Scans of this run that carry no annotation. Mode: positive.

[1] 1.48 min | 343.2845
 Peak m/z Rel. Int.
  101.086        11
  118.942        33
  231.115       100
  240.260        36
  243.087        50
  282.959        24
  285.127        11
  299.289        20
  324.999        31
  326.202        20

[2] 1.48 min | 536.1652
 Peak m/z Rel. Int.
  149.045        64
  167.055        12
  221.084        13
  223.063         9
  281.051        87
  299.061       100
  341.018         8
  344.976        26
  359.028        15
  415.036        51

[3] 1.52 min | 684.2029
 Peak m/z Rel. Int.
  149.045        29
  221.084        40
  225.042        27
  239.094        17
  285.009        25
  299.062        15
  341.017        67
  355.069        76
  359.027       100
  429.087        31

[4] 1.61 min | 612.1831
 Peak m/z Rel. Int.
  149.044        24
  221.084        32
  239.094        14
  281.050        17
  285.008        29
  287.007        22
  299.060        20
  355.069        58
  356.070        34
  357.067       100

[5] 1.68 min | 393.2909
 Peak m/z Rel. Int.
  113.148        30
  148.980        73
  150.060        74
  151.007        39
  263.150        25
  280.109        99
  281.232       100
  333.005        29
  348.944        28
  375.139        83

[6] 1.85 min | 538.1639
 Peak m/z Rel. Int.
  281.028         7
  282.044         4
  283.060        13
  478.094         2
  493.924         3
  502.962         3
  505.135        33
  520.124         8
  521.149       100
  521.835         2

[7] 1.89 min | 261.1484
 Peak m/z Rel. Int.
  155.119        24
  173.156        18
  203.115        21
  204.220        14
  216.973        51
  219.054        24
  219.945        12
  225.116        16
  243.247       100
  244.014        13

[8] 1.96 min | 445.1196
 Peak m/z Rel. Int.
  341.132         3
  359.924         3
  385.142         5
  386.878         3
  400.883        10
  409.766         3
  426.982        14
  428.004         5
  429.096       100
  445.117         6

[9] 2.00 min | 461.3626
 Peak m/z Rel. Int.
  155.151        48
  289.125        31
  303.165        50
  375.902        32
  376.917        29
  400.897        68
  416.888        67
  443.080       100
  443.947        30
  445.043        35

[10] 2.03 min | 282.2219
 Peak m/z Rel. Int.
  121.128         5
  170.213         6
  198.138        15
  212.105        11
  238.124         6
  241.019         6
  246.171        12
  247.201        43
  264.208        26
  265.279       100

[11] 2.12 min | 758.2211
 Peak m/z Rel. Int.
  280.987        78
  341.008        20
  355.130        17
  429.167        58
  503.027       100
  714.891         8
  727.060         8
  740.064        15
  741.036         9
  749.033         8

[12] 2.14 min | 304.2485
 Peak m/z Rel. Int.
  113.099        11
  164.907        17
  243.817        17
  244.949        18
  247.180         9
  248.062        17
  259.836        19
  276.953        12
  285.928        47
  287.180       100

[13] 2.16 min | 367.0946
 Peak m/z Rel. Int.
  103.966        29
  106.899        35
  128.954       100
  164.922        42
  264.322        29
  275.701        25
  284.835        56

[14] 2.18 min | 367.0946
 Peak m/z Rel. Int.
  117.026         6
  175.059        11
  233.239        10
  251.285         6
  307.078         8
  308.923       100
  331.368         6
  340.088        34
  349.119        31
  350.023         6

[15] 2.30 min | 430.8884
 Peak m/z Rel. Int.
  208.894        10
  210.911         4
  318.903        53
  320.895       100
  413.097         4

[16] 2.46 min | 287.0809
 Peak m/z Rel. Int.
  176.985       100
  213.170         3
  215.015         3
  225.028         4
  241.192         2
  251.110         2
  269.127        18

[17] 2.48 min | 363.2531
 Peak m/z Rel. Int.
   99.100        29
  149.041        17
  247.028       100
  265.056        25
  290.965         2
  303.797         2
  345.072        12
  346.077         8

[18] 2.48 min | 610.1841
 Peak m/z Rel. Int.
  149.045        16
  221.084        28
  239.095        14
  281.051        14
  285.009        29
  299.061        19
  344.976         7
  355.069       100
  400.984        11
  415.037         9

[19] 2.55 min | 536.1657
 Peak m/z Rel. Int.
  149.045        62
  167.055        11
  221.084        13
  223.063        10
  281.051        84
  299.061       100
  341.018        10
  344.977        24
  359.028        18
  415.036        44

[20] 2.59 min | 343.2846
 Peak m/z Rel. Int.
  101.096        16
  118.995        40
  222.982        15
  231.033       100
  240.148        90
  243.021        56
  245.054        42
  298.230        14
  325.177        86
  334.306        35

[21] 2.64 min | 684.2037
 Peak m/z Rel. Int.
  149.045        32
  221.084        35
  225.042        33
  239.095        18
  285.009        19
  299.061        15
  341.018        58
  355.070        63
  359.028       100
  429.087        25

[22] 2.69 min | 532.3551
 Peak m/z Rel. Int.
  319.109         4
  375.172       100
  431.234        83
  487.297        30
  532.354         5

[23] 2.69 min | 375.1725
 Peak m/z Rel. Int.
  263.046       100
  319.109        89
  375.172        21

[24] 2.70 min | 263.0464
 Peak m/z Rel. Int.
  137.129         4
  157.145         9
  163.151         4
  191.045        31
  199.999         7
  207.179         6
  219.068       100
  231.186         5
  244.207         6
  245.142        44

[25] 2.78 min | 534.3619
 Peak m/z Rel. Int.
  320.109         5
  375.172        14
  376.175        79
  377.178        93
  431.233         6
  432.237        46
  433.240       100
  488.302         8
  489.303        46
  534.361         9

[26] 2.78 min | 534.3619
 Peak m/z Rel. Int.
  432.239         7
  433.203        17
  488.344        16
  489.281       100

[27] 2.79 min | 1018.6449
 Peak m/z Rel. Int.
  570.320        44
  611.487        31
  641.587        27
  711.638        30
  844.819        30
  950.990        31
  959.065        53
  963.368        63
 1000.404       100
 1001.314        41

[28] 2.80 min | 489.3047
 Peak m/z Rel. Int.
  319.108         7
  320.112        21
  321.115        19
  375.170        11
  376.175        56
  377.178       100
  432.240         3
  433.241        10

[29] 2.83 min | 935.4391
 Peak m/z Rel. Int.
  263.010         4
  319.319         4
  375.279        38
  431.364        30
  487.301       100
  488.354         5
  879.396         5
  897.821         5
  916.482         5
  917.145         4

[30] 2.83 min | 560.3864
 Peak m/z Rel. Int.
  417.177        13
  453.965         8
  487.287        65
  497.405        15
  510.259        17
  525.386        11
  542.466        39
  543.378       100
  551.739        21
  554.988        11

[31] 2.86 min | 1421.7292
 Peak m/z Rel. Int.
  555.272        44
  577.135        10
  591.467         8
 1359.155        39
 1361.473        34
 1366.096        15
 1384.653       100
 1402.889        19
 1403.842        36
 1404.466        24

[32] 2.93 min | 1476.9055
 Peak m/z Rel. Int.
  937.538        32
 1284.653        70
 1412.258        42
 1427.747        35
 1433.540        40
 1438.865        41
 1444.746        42
 1459.907        35
 1469.340        78
 1476.923       100

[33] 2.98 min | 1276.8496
 Peak m/z Rel. Int.
  506.225        15
  763.644        13
  914.235        18
  938.494        13
 1140.533        27
 1199.733        16
 1240.452        15
 1241.597        16
 1258.785        46
 1276.848       100

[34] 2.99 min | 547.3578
 Peak m/z Rel. Int.
  450.901        13
  453.923        13
  487.398       100
  488.408        14
  491.312        23
  518.966        13
  525.011        12
  529.452        76
  530.449        33
  538.249        30

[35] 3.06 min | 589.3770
 Peak m/z Rel. Int.
  487.381        11
  526.582         8
  544.383        10
  548.209       100
  549.155        17
  554.427        19
  570.878        18
  571.694        64
  572.417        47
  580.719        22

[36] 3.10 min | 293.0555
 Peak m/z Rel. Int.
  197.045        38
  215.049        97
  242.983        14
  261.020       100
  275.071        68

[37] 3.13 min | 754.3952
 Peak m/z Rel. Int.
  267.059         5
  268.039       100
  432.403         4
  487.437         7
  488.418        14
  709.637         4
  719.553         7
  735.670         7
  736.470        27
  737.475        55

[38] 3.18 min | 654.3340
 Peak m/z Rel. Int.
   90.063        12
  131.069         5
  133.086       100
  134.089        32
  135.090         9
  177.112        23
  178.115         8
  375.157         5
  598.225         5
  637.345         6

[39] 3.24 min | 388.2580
 Peak m/z Rel. Int.
  104.993         3
  133.086       100
  177.112        27
  186.995         2
  221.137         3
  283.175         3
  327.201         4
  371.227        19

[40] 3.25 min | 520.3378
 Peak m/z Rel. Int.
  104.992         5
  128.953        10
  131.070         4
  133.086       100
  175.096         3
  177.112        22
  186.995         5
  221.137         3
  292.959        10
  503.305         3

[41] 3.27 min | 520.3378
 Peak m/z Rel. Int.
  147.078        10
  246.995         8
  388.286        11
  424.339        11
  438.037        77
  439.014       100
  457.052        17
  476.162         7
  502.041         9
  503.232        23

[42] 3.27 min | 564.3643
 Peak m/z Rel. Int.
  104.992        17
  128.953        16
  133.086       100
  177.112        21
  186.995        34
  252.024         5
  253.025         7
  268.998        20
  300.946         5
  316.920         8

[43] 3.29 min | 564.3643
 Peak m/z Rel. Int.
  398.724         5
  399.921         5
  417.046         4
  468.047         3
  469.029         8
  480.976         6
  482.009        46
  482.990        38
  533.051         4
  547.315       100

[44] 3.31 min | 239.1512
 Peak m/z Rel. Int.
  104.992        16
  133.086       100
  142.964         3
  151.096         6
  156.984        10
  164.918         3
  177.112        12
  195.122         9
  221.152         4
  221.189         3

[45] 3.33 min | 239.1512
 Peak m/z Rel. Int.
   89.063        27
  133.049       100
  151.037        15
  157.002        11
  177.098        33
  185.022         8
  195.132        12
  211.173         6
  221.153        37
  225.092         5

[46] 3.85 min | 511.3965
 Peak m/z Rel. Int.
  114.092         6
  128.953        22
  133.085         5
  164.921         6
  183.206         4
  209.165         6
  322.249        19
  340.257         7
  435.332        87
  453.343       100

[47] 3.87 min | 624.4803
 Peak m/z Rel. Int.
  118.152         5
  128.953        13
  133.823         4
  277.242         5
  416.100         4
  452.473         4
  475.290         5
  548.416        35
  566.426       100
  606.306         5

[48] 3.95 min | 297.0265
 Peak m/z Rel. Int.
  179.149         8
  209.141        10
  219.048         8
  239.149         6
  253.097         5
  261.299        14
  265.203         9
  279.180       100
  280.211         6
  281.114        10

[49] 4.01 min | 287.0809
 Peak m/z Rel. Int.
  177.029       100
  184.209         7
  213.112         4
  227.060         6
  229.073         3
  243.191         5
  255.074        42
  257.134        18
  269.111        20
  270.247         3

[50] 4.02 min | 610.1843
 Peak m/z Rel. Int.
  149.045        14
  221.084        31
  239.095        13
  281.050        15
  285.009        25
  299.061        17
  355.070       100
  400.984        10
  415.037         9
  418.995         9

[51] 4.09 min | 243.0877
 Peak m/z Rel. Int.
  143.073        14
  147.032        23
  161.010        25
  165.093        11
  198.164        50
  199.075        39
  207.079        16
  211.142        19
  225.118       100
  226.076        41

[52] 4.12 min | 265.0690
 Peak m/z Rel. Int.
  133.087         8
  137.178         4
  177.028         6
  205.186         7
  206.219        43
  207.183         6
  219.229         7
  224.089         4
  229.226        15
  247.116       100

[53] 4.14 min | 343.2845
 Peak m/z Rel. Int.
  118.991        26
  197.138        11
  231.122       100
  240.291        33
  243.107        40
  255.131        28
  285.282        14
  307.175        12
  325.210        53
  326.232        21

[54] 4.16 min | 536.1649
 Peak m/z Rel. Int.
  149.045        60
  167.055        14
  221.084        13
  223.063         9
  281.051        76
  299.061       100
  341.017        10
  344.976        26
  359.028        16
  415.036        46

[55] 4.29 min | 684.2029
 Peak m/z Rel. Int.
  149.044        58
  221.084        42
  225.042        45
  239.095        23
  285.009        39
  299.061        19
  341.018        64
  355.069        29
  359.028       100
  400.982        18

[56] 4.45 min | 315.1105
 Peak m/z Rel. Int.
  117.055        20
  187.103        22
  212.113         7
  241.173        11
  244.104         8
  269.282        15
  279.150        17
  283.103        15
  297.110       100
  298.105         9

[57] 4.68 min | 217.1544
 Peak m/z Rel. Int.
   85.050         7
  129.166         6
  155.025        43
  157.130        25
  158.078        18
  168.051         6
  173.107        58
  185.139        36
  199.142       100
  200.103         7

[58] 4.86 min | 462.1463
 Peak m/z Rel. Int.
  344.986         4
  376.887         7
  399.075         5
  401.983         8
  404.127         9
  427.161         4
  444.169        19
  445.098       100
  452.895         7
  453.506         6

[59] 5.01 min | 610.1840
 Peak m/z Rel. Int.
  149.045        17
  221.084        27
  239.095        12
  281.051        14
  285.009        31
  299.061        18
  355.070       100
  400.984        11
  415.037         9
  418.995         7

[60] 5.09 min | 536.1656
 Peak m/z Rel. Int.
  149.045        57
  167.055        10
  221.084        11
  223.063        10
  281.051        72
  299.061       100
  341.016        11
  344.976        21
  359.028        16
  415.036        44

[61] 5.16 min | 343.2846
 Peak m/z Rel. Int.
  118.962        31
  192.926        13
  231.169       100
  240.262        66
  243.119        52
  282.990        34
  285.034        15
  299.164        18
  325.141        87
  326.095        30

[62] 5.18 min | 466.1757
 Peak m/z Rel. Int.
  378.164         4
  381.047         6
  405.813         6
  408.178         5
  422.119         4
  431.156         9
  434.411         3
  448.100        13
  449.146       100
  449.929         3

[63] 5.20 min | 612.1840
 Peak m/z Rel. Int.
  283.111         6
  355.014        52
  356.081        38
  357.077       100
  373.136         7
  527.034         6
  554.032         5
  568.016         6
  579.258        12
  595.132        12

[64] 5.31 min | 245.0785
 Peak m/z Rel. Int.
   96.859         2
  128.953        30
  133.103         2
  171.901         2
  184.169         9
  217.041         8
  227.142         4
  227.179         2
  238.905         2
  245.079       100

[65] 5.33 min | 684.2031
 Peak m/z Rel. Int.
  149.045        55
  221.084        49
  225.042        38
  239.095        17
  281.051        14
  285.009        34
  299.061        13
  341.017        50
  355.070        33
  359.028       100

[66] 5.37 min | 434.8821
 Peak m/z Rel. Int.
  208.992         4
  210.981        10
  212.972         3
  291.133         2
  320.878        34
  322.874       100
  324.895        35
  402.297         3
  416.724         4
  417.372         9

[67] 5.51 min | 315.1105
 Peak m/z Rel. Int.
  116.959        34
  187.053        40
  253.129        19
  255.075        16
  259.203        27
  269.315        22
  279.114        15
  297.104       100
  298.178        34
  299.072        16

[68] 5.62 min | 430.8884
 Peak m/z Rel. Int.
  208.871        11
  210.949         4
  318.897        47
  320.877       100
  413.076         4

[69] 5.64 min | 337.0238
 Peak m/z Rel. Int.
  163.041         6
  193.081         6
  277.116        13
  279.211         6
  295.105         5
  301.178        15
  318.347        11
  319.203        43
  320.054        16
  337.022       100

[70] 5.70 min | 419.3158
 Peak m/z Rel. Int.
   85.100         7
  127.008        56
  148.928        13
  275.043       100
  293.115        43
  358.972         7
  361.287         7
  401.195        24
  402.119        13
  419.312        11

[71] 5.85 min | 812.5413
 Peak m/z Rel. Int.
  207.946        93
  529.253         5
  605.639       100
  627.630        87
  645.523         8
  714.543        65
  725.481        97
  726.220         5
  768.520         6
  794.757        13

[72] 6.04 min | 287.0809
 Peak m/z Rel. Int.
  155.140         6
  177.003       100
  217.165        12
  223.025         6
  225.075         6
  227.095         7
  245.151         5
  269.212        43
  270.209         6
  271.084         7

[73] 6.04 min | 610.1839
 Peak m/z Rel. Int.
  149.045        46
  221.084        54
  239.095        22
  281.051        32
  285.009       100
  299.061        37
  344.976        18
  355.069        89
  400.984        25
  418.993        14

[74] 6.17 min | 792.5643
 Peak m/z Rel. Int.
  485.392         9
  606.578         9
  607.643       100
  694.586        31
  705.659        40
  708.082        15
  774.328        48
  775.103         9
  776.026        15
  783.350        22

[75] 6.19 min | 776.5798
 Peak m/z Rel. Int.
  590.725        10
  591.627       100
  659.477         5
  676.463         5
  689.559         6
  717.436         5
  732.694         6
  758.693        20
  759.655         9
  767.651         5

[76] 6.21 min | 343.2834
 Peak m/z Rel. Int.
   98.984        17
  101.097        12
  105.034        18
  124.999        12
  143.010        66
  187.037        12
  199.072        27
  240.232        33
  243.099       100
  328.089        13

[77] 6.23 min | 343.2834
 Peak m/z Rel. Int.
  118.941         9
  199.118         6
  231.090        17
  240.247        12
  243.085       100
  269.234         7
  283.123         9
  299.242        17
  325.167        31
  326.123         9

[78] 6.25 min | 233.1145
 Peak m/z Rel. Int.
  105.033         1
  135.117         1
  147.116         1
  173.096         1
  205.100         2
  205.122         1
  215.026         1
  215.106         1
  215.142         2
  233.114       100

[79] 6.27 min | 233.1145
 Peak m/z Rel. Int.
  149.072         5
  159.086        13
  173.170        21
  174.226         5
  175.141        16
  187.154        20
  190.157         6
  191.161        12
  205.147        18
  215.169       100

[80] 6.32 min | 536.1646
 Peak m/z Rel. Int.
  149.045        63
  167.056        11
  221.084        10
  223.063        12
  281.051        80
  299.061       100
  341.018         9
  344.976        24
  359.028        15
  415.036        47

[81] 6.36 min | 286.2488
 Peak m/z Rel. Int.
   97.005         2
  177.067       100
  224.965         3

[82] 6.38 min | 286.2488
 Peak m/z Rel. Int.
  181.948         5
  187.096         8
  207.145         6
  226.143        11
  227.100        10
  244.247        22
  244.944         7
  250.096         6
  268.191        58
  269.288       100

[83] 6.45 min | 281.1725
 Peak m/z Rel. Int.
  169.071         6
  182.091        12
  199.111         6
  221.119         6
  235.189        16
  239.075         7
  245.142        14
  249.129        10
  253.269        23
  263.117       100

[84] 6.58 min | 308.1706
 Peak m/z Rel. Int.
  105.033        16
  128.954        10
  152.106         9
  224.978        30
  238.079       100
  238.153         7
  247.072        58
  266.989        56
  267.088        10
  290.174        17

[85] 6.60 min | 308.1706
 Peak m/z Rel. Int.
   98.952         3
  187.949         7
  231.958         3
  233.079         5
  238.104        14
  247.076       100
  252.063         3
  266.778         8
  290.221        21
  291.176         9

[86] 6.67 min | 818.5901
 Peak m/z Rel. Int.
  633.684       100
  668.249         9
  720.765         8
  731.620        42
  733.190         7
  786.439         7
  796.508         5
  797.394         5
  800.544        16
  801.653         6

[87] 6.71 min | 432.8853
 Peak m/z Rel. Int.
  208.853         7
  210.864         7
  318.920        13
  320.852       100
  322.864        72
  377.059         3
  415.337         5

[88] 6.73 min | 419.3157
 Peak m/z Rel. Int.
   85.069         4
  127.092        26
  148.976         7
  275.089        46
  293.221        18
  303.208         2
  358.957         3
  361.174         3
  401.282        15
  402.193       100

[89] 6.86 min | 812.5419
 Peak m/z Rel. Int.
  207.909        67
  454.362         4
  605.587        71
  627.634        53
  645.665         4
  714.600        51
  725.522       100
  726.308         5
  768.556         4
  794.439         7

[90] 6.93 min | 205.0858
 Peak m/z Rel. Int.
  127.016        14
  133.132        29
  135.122        19
  147.055        27
  149.076        75
  151.138        16
  163.095        84
  163.962        95
  187.169       100
  188.068        41

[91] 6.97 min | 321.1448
 Peak m/z Rel. Int.
  120.120        18
  208.929        20
  211.053        18
  221.244         7
  261.081        19
  263.191        10
  279.203        16
  303.163       100
  304.243        11
  321.140        18

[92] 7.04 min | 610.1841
 Peak m/z Rel. Int.
  149.045        17
  221.084        28
  239.095        11
  281.051        16
  285.009        28
  299.061        20
  355.070       100
  400.984        12
  415.037         9
  418.996         7

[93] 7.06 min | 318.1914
 Peak m/z Rel. Int.
   98.984       100
  113.060        29
  190.227        24
  208.788        24
  226.215        28
  247.242        21
  314.050        24

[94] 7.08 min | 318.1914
 Peak m/z Rel. Int.
   98.955         5
  208.921        23
  258.084        19
  258.993        12
  272.222         7
  273.328        15
  282.275         6
  283.076         8
  300.096        46
  301.156       100

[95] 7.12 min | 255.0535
 Peak m/z Rel. Int.
  137.167         3
  171.113         3
  181.139         4
  195.135         5
  209.217         8
  219.206        18
  223.076         3
  237.139        71
  238.183         5
  238.971       100

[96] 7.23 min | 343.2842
 Peak m/z Rel. Int.
  105.033       100
  128.955        29
  138.993        35
  143.010        22
  189.021        42
  207.032        97
  240.232        78
  265.943        30
  283.063        51
  316.099        26

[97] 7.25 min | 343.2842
 Peak m/z Rel. Int.
  119.054        20
  231.043        56
  240.158        18
  243.073        54
  269.234        11
  283.147        53
  299.893        11
  308.115        10
  315.277        17
  325.116       100

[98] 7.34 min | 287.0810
 Peak m/z Rel. Int.
  177.031       100
  188.953         2
  213.017         3
  225.004         3
  227.101         4
  231.169         5
  245.085         3
  259.206         2
  269.235        20
  270.228         4

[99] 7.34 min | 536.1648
 Peak m/z Rel. Int.
  149.045        59
  167.055        15
  221.084        13
  223.063        10
  281.051        80
  299.061       100
  341.016        10
  344.976        24
  359.028        14
  415.036        50

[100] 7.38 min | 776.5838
 Peak m/z Rel. Int.
  184.066        11
  591.625       100
  689.395        10
  691.051        12
  717.771         7
  730.563         8
  732.448         8
  733.431         7
  758.273        15
  759.279         9

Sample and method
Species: Homo sapiens
MS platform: LTQ Orbitrap Velos
Preparation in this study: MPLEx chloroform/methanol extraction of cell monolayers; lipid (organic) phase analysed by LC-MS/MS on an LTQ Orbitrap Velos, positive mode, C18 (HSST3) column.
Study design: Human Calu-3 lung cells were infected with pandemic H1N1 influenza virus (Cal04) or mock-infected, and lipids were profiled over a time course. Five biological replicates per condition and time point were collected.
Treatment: mock infection
Method: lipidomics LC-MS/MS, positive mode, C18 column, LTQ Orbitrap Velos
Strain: Calu-3
Time: 7 h
Material: cultured lung cells, lipid extract
Extract: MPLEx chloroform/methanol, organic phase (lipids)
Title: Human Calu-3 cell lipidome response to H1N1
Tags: omics, lipidomics, H7N9
